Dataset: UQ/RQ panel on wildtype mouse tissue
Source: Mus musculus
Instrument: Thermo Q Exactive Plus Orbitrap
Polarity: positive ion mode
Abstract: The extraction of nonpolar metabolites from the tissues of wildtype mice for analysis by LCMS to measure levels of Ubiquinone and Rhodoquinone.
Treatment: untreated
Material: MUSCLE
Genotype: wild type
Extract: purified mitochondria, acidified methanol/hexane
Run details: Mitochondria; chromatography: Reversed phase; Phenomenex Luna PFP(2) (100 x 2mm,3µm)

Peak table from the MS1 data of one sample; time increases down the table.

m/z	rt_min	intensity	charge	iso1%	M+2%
791.542	4.24	2.7e4	-	-	-
908.697	4.24	2.5e4	-	-	-
881.300	4.24	2.5e4	-	-	-
876.662	4.24	2.3e4	-	-	-
795.087	4.24	2.2e4	-	-	-
861.502	4.24	2.1e4	-	-	-
922.720	4.24	2.0e4	-	-	-
952.705	4.24	1.9e4	-	-	-
713.550	4.24	1.9e4	-	-	-
973.714	4.24	1.7e4	-	-	-
861.651	4.24	1.5e4	-	-	-
950.632	4.24	1.5e4	-	-	-
805.592	4.24	1.4e4	-	-	-
640.543	4.25	6.1e4	1	36	-
684.570	4.25	5.1e4	-	-	-
617.466	4.25	3.9e4	-	-	-
689.536	4.25	3.9e4	-	-	-
909.694	4.25	3.6e4	1	72	-
879.285	4.25	3.1e4	1	50	-
864.663	4.25	2.7e4	-	-	-
841.646	4.25	2.5e4	-	-	-
671.515	4.25	2.5e4	-	-	-
829.608	4.25	2.5e4	-	-	-
972.739	4.25	2.3e4	-	-	-
801.610	4.25	2.2e4	-	-	-
991.681	4.25	2.1e4	-	-	-
811.542	4.25	1.7e4	-	-	-
898.704	4.25	1.7e4	-	-	-
927.708	4.25	1.7e4	-	-	-
631.552	4.25	1.5e4	-	-	-
880.628	4.26	4.6e4	-	-	-
652.559	4.26	4.2e4	-	-	-
867.675	4.26	3.6e4	-	-	-
884.682	4.26	3.5e4	-	-	-
717.565	4.26	3.1e4	-	-	-
893.713	4.26	2.7e4	-	-	-
711.458	4.26	2.4e4	-	-	-
732.559	4.27	6.2e4	-	-	-
602.432	4.27	5.6e4	-	-	-
730.413	4.27	5.1e4	-	-	-
852.124	4.27	4.1e4	-	-	-
669.419	4.27	3.6e4	-	-	-
881.646	4.27	3.4e4	-	-	-
885.688	4.27	3.2e4	-	-	-
802.597	4.27	3.1e4	-	-	-
643.363	4.27	3.1e4	-	-	-
705.489	4.27	3.0e4	-	-	-
774.433	4.27	3.0e4	-	-	-
957.733	4.27	2.2e4	-	-	-
854.565	4.27	2.2e4	-	-	-
721.571	4.27	2.2e4	-	-	-
946.704	4.27	2.1e4	-	-	-
868.154	4.27	2.1e4	-	-	-
888.655	4.27	2.0e4	-	-	-
887.665	4.27	2.0e4	-	-	-
646.507	4.27	1.9e4	-	-	-
942.711	4.27	1.6e4	-	-	-
604.536	4.27	1.6e4	-	-	-
635.979	4.27	1.6e4	-	-	-
857.524	4.27	1.5e4	-	-	-
749.417	4.28	4.5e4	-	-	-
840.671	4.28	4.1e4	1	75	-
728.434	4.28	3.9e4	-	-	-
728.582	4.28	3.8e4	-	-	-
702.413	4.28	2.9e4	-	-	-
914.708	4.28	1.9e4	-	-	-
943.702	4.28	1.4e4	-	-	-
692.537	4.30	5.8e4	-	-	-
823.603	4.30	4.8e4	-	-	-
622.418	4.30	2.5e4	-	-	-
745.600	4.30	2.4e4	-	-	-
881.139	4.30	2.4e4	-	-	-
833.628	4.30	2.1e4	-	-	-
932.689	4.30	1.5e4	-	-	-
663.014	4.32	4.4e4	-	-	-
780.629	4.32	4.3e4	-	-	-
796.651	4.32	4.3e4	1	67	-
604.971	4.32	2.5e4	-	-	-
680.581	4.32	2.4e4	-	-	-
688.413	4.33	5.4e4	-	-	-
704.522	4.33	5.0e4	-	-	-
624.552	4.33	4.5e4	1	43	-
618.485	4.33	4.5e4	-	-	-
670.528	4.33	4.0e4	-	-	-
630.495	4.33	3.8e4	-	-	-
675.520	4.33	3.1e4	-	-	-
729.556	4.33	2.9e4	-	-	-
866.680	4.33	2.9e4	-	-	-
605.404	4.33	2.4e4	-	-	-
622.431	4.33	2.3e4	-	-	-
623.545	4.33	2.3e4	-	-	-
873.643	4.33	2.3e4	-	-	-
984.752	4.33	2.2e4	-	-	-
991.704	4.33	2.2e4	-	-	-
953.712	4.33	2.1e4	-	-	-
694.022	4.33	1.6e4	-	-	-
980.727	4.33	1.5e4	-	-	-
630.389	4.34	7.4e4	-	-	-
702.533	4.34	7.1e4	-	-	-
601.476	4.34	5.0e4	-	-	-
769.524	4.34	4.1e4	-	-	-
756.634	4.34	4.1e4	-	-	-
809.661	4.34	3.1e4	-	-	-
925.693	4.34	2.7e4	-	-	-
631.468	4.34	2.6e4	-	-	-
751.525	4.34	2.4e4	-	-	-
972.731	4.34	2.1e4	-	-	-
900.653	4.34	2.0e4	-	-	-
751.061	4.34	1.9e4	-	-	-
733.406	4.35	5.5e4	-	-	-
830.646	4.35	5.1e4	-	-	-
645.504	4.35	4.2e4	-	-	-
650.559	4.35	4.2e4	-	-	-
938.713	4.35	2.7e4	-	-	-
874.633	4.35	2.1e4	-	-	-
849.636	4.35	1.9e4	-	-	-
988.692	4.35	1.9e4	1	97	-
890.647	4.35	1.7e4	-	-	-
686.404	4.36	7.4e4	-	-	-
612.610	4.36	7.2e4	1	32	-
666.596	4.36	6.8e4	-	-	-
643.529	4.36	6.4e4	-	-	-
760.574	4.36	6.1e4	-	-	-
614.624	4.36	6.0e4	-	-	-
934.616	4.36	5.2e4	-	-	-
761.571	4.36	4.8e4	-	-	-
611.351	4.36	4.7e4	1	30	-
660.497	4.36	4.3e4	-	-	-
738.628	4.36	4.3e4	-	-	-
869.704	4.36	4.3e4	-	-	-
788.622	4.36	4.2e4	1	66	-
815.643	4.36	4.0e4	-	-	-
718.546	4.36	4.0e4	-	-	-
746.571	4.36	4.0e4	-	-	-
635.448	4.36	3.9e4	-	-	-
622.542	4.36	3.9e4	-	-	-
912.717	4.36	3.8e4	-	-	-
843.641	4.36	3.7e4	-	-	-
846.633	4.36	3.6e4	-	-	-
757.618	4.36	3.6e4	-	-	-
858.661	4.36	3.5e4	-	-	-
829.626	4.36	3.5e4	-	-	-
799.629	4.36	3.4e4	-	-	-
842.663	4.36	3.4e4	-	-	-
898.750	4.36	3.2e4	-	-	-
819.606	4.36	3.1e4	1	79	-
936.729	4.36	3.0e4	1	74	-
931.681	4.36	3.0e4	-	-	-
803.592	4.36	2.9e4	-	-	-
892.680	4.36	2.9e4	-	-	-
907.673	4.36	2.8e4	-	-	-
627.514	4.36	2.8e4	-	-	-
783.647	4.36	2.7e4	-	-	-
948.744	4.36	2.6e4	-	-	-
632.638	4.36	2.2e4	1	42	-
809.102	4.36	1.9e4	-	-	-
670.420	4.36	1.9e4	-	-	-
780.083	4.36	1.9e4	-	-	-
960.712	4.36	1.9e4	-	-	-
957.718	4.36	1.9e4	-	-	-
811.558	4.36	1.8e4	-	-	-
863.613	4.36	1.8e4	-	-	-
975.739	4.36	1.7e4	-	-	-
974.724	4.36	1.5e4	-	-	-
678.472	4.37	7.1e4	-	-	-
628.506	4.37	6.9e4	-	-	-
904.637	4.37	6.5e4	1	76	-
772.614	4.37	5.7e4	-	-	-
731.554	4.37	4.2e4	-	-	-
627.502	4.37	3.9e4	-	-	-
771.624	4.37	3.6e4	-	-	-
796.538	4.37	3.6e4	1	44	-
606.531	4.37	3.3e4	-	-	-
784.646	4.37	2.6e4	-	-	-
943.716	4.37	2.0e4	-	-	-
824.655	4.38	5.3e4	1	66	-
636.452	4.38	4.5e4	-	-	-
602.446	4.38	4.3e4	-	-	-
646.503	4.38	3.8e4	-	-	-
655.493	4.38	3.6e4	-	-	-
903.693	4.38	1.8e4	-	-	-
773.592	4.39	7.3e4	-	-	-
638.575	4.39	7.1e4	-	-	-
684.544	4.39	5.8e4	-	-	-
716.550	4.39	5.3e4	-	-	-
734.549	4.39	5.1e4	-	-	-
779.565	4.39	4.6e4	-	-	-
664.573	4.39	3.6e4	-	-	-
736.519	4.39	3.4e4	-	-	-
735.534	4.39	3.2e4	-	-	-
737.500	4.39	3.2e4	-	-	-
812.665	4.39	2.7e4	-	-	-
872.645	4.39	2.2e4	-	-	-
763.571	4.39	2.0e4	-	-	-
739.482	4.40	4.2e4	-	-	-
670.532	4.40	3.7e4	-	-	-
827.663	4.40	3.5e4	-	-	-
698.559	4.40	3.4e4	-	-	-
917.712	4.40	3.3e4	1	80	82
714.575	4.40	2.8e4	-	-	-
